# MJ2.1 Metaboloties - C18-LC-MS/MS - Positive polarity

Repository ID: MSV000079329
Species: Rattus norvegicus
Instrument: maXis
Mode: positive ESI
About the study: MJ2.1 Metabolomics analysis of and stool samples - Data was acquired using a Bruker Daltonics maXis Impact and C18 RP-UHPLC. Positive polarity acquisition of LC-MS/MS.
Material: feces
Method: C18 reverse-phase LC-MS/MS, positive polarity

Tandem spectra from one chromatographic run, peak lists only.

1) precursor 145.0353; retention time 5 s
peak_mz,INTENSITY
56.9653,5
84.9599,100
97.0076,7
102.9703,31
120.9809,20
121.9663,7
122.0193,77

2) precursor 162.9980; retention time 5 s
peak_mz,INTENSITY
55.9349,4
80.9452,9
84.9599,46
90.9478,3
98.9555,4
102.9702,14
105.0336,3
116.9662,53
120.9807,9
134.0125,3
138.9861,4
139.9822,100
140.0299,20
140.9826,5
143.9969,4

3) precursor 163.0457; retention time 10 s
peak_mz,INTENSITY
80.9453,12
84.9599,47
90.9477,4
98.9556,3
102.9704,16
105.0336,4
116.9661,48
120.9811,8
134.0126,4
139.9822,100
140.0298,19
140.9820,6
163.0460,9

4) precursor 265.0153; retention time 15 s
peak_mz,INTENSITY
81.0449,4
82.9450,3
98.9753,7
116.9859,5
122.0713,100
134.9966,4
144.0479,27
144.9809,4
158.9966,8
162.9917,8
177.0072,8
190.9888,6
200.9730,5
218.9839,56
219.9849,7
241.9995,4

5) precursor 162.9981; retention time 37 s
peak_mz,INTENSITY
56.9653,3
80.9452,10
84.9598,45
98.9554,4
102.9702,14
105.0333,5
116.9660,47
117.9662,3
120.9808,10
134.0124,4
138.9865,4
139.9821,100
140.0299,26
140.9831,5

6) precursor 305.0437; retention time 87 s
peak_mz,INTENSITY
83.0897,3
113.0944,4
238.0380,7
253.8812,6
256.0496,21
263.9047,5
264.0175,59
282.0280,100

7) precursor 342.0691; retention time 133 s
peak_mz,INTENSITY
70.0655,8
72.0811,6
84.0810,6
86.0964,9
103.0393,6
164.0710,13
182.0813,9
243.0756,10
246.0438,27
247.0514,9
258.0439,19
263.0424,8
264.0546,23
276.0547,11
279.0240,15
291.0237,18
294.0463,57
306.0471,100
307.0498,8
324.0585,12
342.0692,7

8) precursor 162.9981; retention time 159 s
peak_mz,INTENSITY
80.9451,10
84.9598,38
98.9556,5
102.9702,11
105.0334,5
116.9662,53
120.9812,8
136.0758,5
139.9821,100
140.0298,41
140.9822,6

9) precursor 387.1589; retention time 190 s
peak_mz,INTENSITY
124.0755,3
138.0914,4
166.0866,9
180.1021,100
181.1057,11
208.0965,4
245.1653,5
262.0745,5
305.1855,11

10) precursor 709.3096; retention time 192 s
peak_mz,INTENSITY
70.0655,5
73.8743,3
82.9743,4
86.0962,5
126.0913,8
180.1013,7
205.0253,4
299.1379,5
301.1542,6
303.1684,5
356.8788,4
359.1604,16
361.1735,6
377.1714,100
466.2342,34
484.2438,26
502.2542,88
503.2568,8
543.8995,5
591.3187,14
609.3265,25
616.4330,5
627.3351,5

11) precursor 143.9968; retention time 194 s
peak_mz,INTENSITY
56.9653,12
70.0129,4
79.0181,36
84.9598,100
88.0233,35
97.0076,4
102.9703,30
120.0235,8
120.9809,20
121.9662,6
122.0193,42
134.0126,4

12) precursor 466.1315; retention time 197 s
peak_mz,INTENSITY
72.0810,3
86.0965,6
200.0603,4
236.0595,13
254.0698,44
272.0810,6
343.1328,30
361.1436,100
362.1467,7
379.1543,43
380.1563,4
443.1155,5

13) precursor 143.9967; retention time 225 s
peak_mz,INTENSITY
56.9652,16
70.0128,8
79.0181,75
84.9598,100
88.0232,66
97.0078,6
97.0284,5
102.9703,30
120.0235,8
120.9808,21
121.9661,11
122.0192,47
134.0125,5

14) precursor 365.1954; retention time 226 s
peak_mz,INTENSITY
67.0546,8
81.0700,20
83.0855,8
85.0647,8
86.0962,6
93.0700,10
95.0854,29
107.0856,8
119.0855,8
121.1016,7
131.0856,8
135.1168,10
139.1122,7
157.1012,10
159.1165,12
171.1168,12
223.1476,6
241.1603,6
267.1747,8
273.1841,7
275.2023,7
283.1686,21
283.2011,6
301.1788,22
305.1758,10
329.1755,9
347.1860,25
365.1929,100

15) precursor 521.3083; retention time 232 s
peak_mz,INTENSITY
70.0657,8
75.0196,6
81.0704,8
83.0855,7
86.0967,7
89.8643,6
95.0489,6
95.0858,7
99.0435,7
105.0696,6
107.0853,10
121.1013,10
133.1018,8
145.1006,9
197.0329,6
324.9899,7
388.8547,7
503.2953,7
521.3028,100

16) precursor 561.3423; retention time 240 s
peak_mz,INTENSITY
70.0654,2
84.0804,2
86.0964,2
130.8947,2
140.0683,55
141.0722,3
170.9715,2
202.2118,2
216.8441,2
227.7506,3
332.3138,2
376.1546,10
516.1324,3
516.1960,16
529.2098,5
543.3275,3
544.2310,4
547.2141,3
561.3422,100

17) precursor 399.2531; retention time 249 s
peak_mz,INTENSITY
71.0859,11
81.0701,20
93.0701,10
95.0856,27
101.0597,24
107.0855,29
109.1012,21
119.0854,10
121.1010,27
133.1009,22
135.0802,20
145.1010,25
147.0807,10
149.0958,26
159.1165,22
171.1167,19
195.1170,19
197.1320,29
209.1318,11
225.1285,12
227.1427,11
245.1519,12
273.1484,12
353.2462,22
363.2306,31
381.2023,12
381.2426,100
399.2570,94

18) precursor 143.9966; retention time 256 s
peak_mz,INTENSITY
56.9652,19
70.0129,11
79.0180,100
81.0145,3
84.9598,60
88.0232,90
97.0076,4
97.0283,6
102.9703,17
120.0236,5
120.9808,12
121.9661,17
122.0192,34

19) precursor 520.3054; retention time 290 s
peak_mz,INTENSITY
81.0697,3
95.0852,2
109.1012,2
121.1006,2
133.1009,2
140.0681,2
149.0968,2
495.0274,2
520.3050,100

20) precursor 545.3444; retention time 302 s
peak_mz,INTENSITY
115.8996,4
140.0684,18
499.2380,7
527.3408,11
545.3506,100

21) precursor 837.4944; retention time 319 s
peak_mz,INTENSITY
407.1675,3
409.1853,5
411.1994,19
427.1943,13
428.2032,4
429.2085,22
445.2034,100
446.2086,9
463.2130,28
464.2169,6

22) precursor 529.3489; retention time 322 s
peak_mz,INTENSITY
140.0681,27
409.1841,10
411.1983,93
412.2021,15
429.2086,100
430.2129,14
446.2109,6
447.2185,46
448.2220,6
470.2365,10
488.2439,9
511.3396,5
529.3555,41

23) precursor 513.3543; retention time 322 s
peak_mz,INTENSITY
81.0702,4
123.1164,4
277.3307,3
337.3038,3
353.9962,3
395.2237,14
413.2365,67
414.2339,5
431.2473,100
432.2498,7
449.2575,99
450.2617,15
463.2382,4
467.2678,71
468.2732,5
490.2835,5

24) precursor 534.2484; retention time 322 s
peak_mz,INTENSITY
140.0683,4
393.1739,12
394.1805,4
409.1835,17
411.1975,100
412.2003,9
429.2088,82
430.2120,11
443.1890,9
447.2191,33
449.1975,17
450.2027,11
493.2242,17

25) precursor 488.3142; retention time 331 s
peak_mz,INTENSITY
51.0077,37
69.0702,51
95.0857,83
109.1007,75
119.0859,59
121.1011,63
125.0963,57
145.1007,62
187.1114,49
253.1955,52
322.8663,57
429.2299,81
447.2415,100
457.0971,53

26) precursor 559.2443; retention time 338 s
peak_mz,INTENSITY
177.0328,22
200.1713,3
200.2464,4
286.2477,4
299.2575,8
322.3255,4
330.0976,20
337.9782,4
434.1595,100
435.1629,16
559.2410,8

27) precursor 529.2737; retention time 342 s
peak_mz,INTENSITY
237.0905,4
255.2104,4
404.1853,9
409.1828,18
410.1905,3
411.1981,100
412.2014,13
424.2073,4
427.1937,14
428.1964,4
429.2086,96
430.2114,13
447.2187,28
448.2244,4
452.2216,5
465.2295,13

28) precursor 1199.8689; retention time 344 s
peak_mz,INTENSITY
413.2651,16
414.2684,11
415.2820,100
416.2841,13

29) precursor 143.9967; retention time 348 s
peak_mz,INTENSITY
56.9652,15
62.9294,6
70.0127,10
79.0180,100
84.9597,21
88.0231,82
97.0283,6
102.9701,7
120.9807,5
121.9661,36
122.0191,10

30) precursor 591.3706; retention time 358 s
peak_mz,INTENSITY
277.0891,79
591.3714,100

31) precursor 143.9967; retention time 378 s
peak_mz,INTENSITY
56.9652,17
62.9294,6
70.0128,11
79.0180,100
84.9598,19
88.0232,80
97.0284,5
102.9702,7
120.9808,3
121.9661,35
122.0191,6

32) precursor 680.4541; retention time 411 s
peak_mz,INTENSITY
146.8844,3
295.2661,3
321.2094,29
339.2212,100
340.2231,13
357.2322,92
358.2358,5
375.2452,14
380.2486,6

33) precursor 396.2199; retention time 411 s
peak_mz,INTENSITY
333.1503,7
335.1668,28
336.1831,7
337.1824,100
338.1856,9
353.1767,6
354.1975,6
355.1935,73
356.1959,7
378.2093,5

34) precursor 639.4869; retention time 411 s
peak_mz,INTENSITY
321.2097,32
339.2211,100
340.2233,9
357.2316,85
358.2343,8
375.2429,8
380.2468,5
639.4865,20

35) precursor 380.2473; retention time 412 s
peak_mz,INTENSITY
321.2096,28
339.2208,100
340.2250,4
357.2311,56
358.2354,3
362.2357,4
375.2412,3
380.2468,3

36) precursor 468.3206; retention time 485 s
peak_mz,INTENSITY
172.0494,6
184.0587,1
203.8447,1
238.8023,1
319.2603,17
468.3207,100

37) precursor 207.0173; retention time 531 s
peak_mz,INTENSITY
115.9640,100
116.9721,5
133.9745,58
148.0875,6
156.9911,7
165.1136,16
165.9917,5
166.0978,6
184.0014,16

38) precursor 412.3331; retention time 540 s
peak_mz,INTENSITY
90.9768,5
164.1193,12
177.1274,100
178.1299,7
184.8890,6
397.3110,7
412.3327,23

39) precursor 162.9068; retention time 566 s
peak_mz,INTENSITY
63.0463,13
121.0760,29
122.0708,100
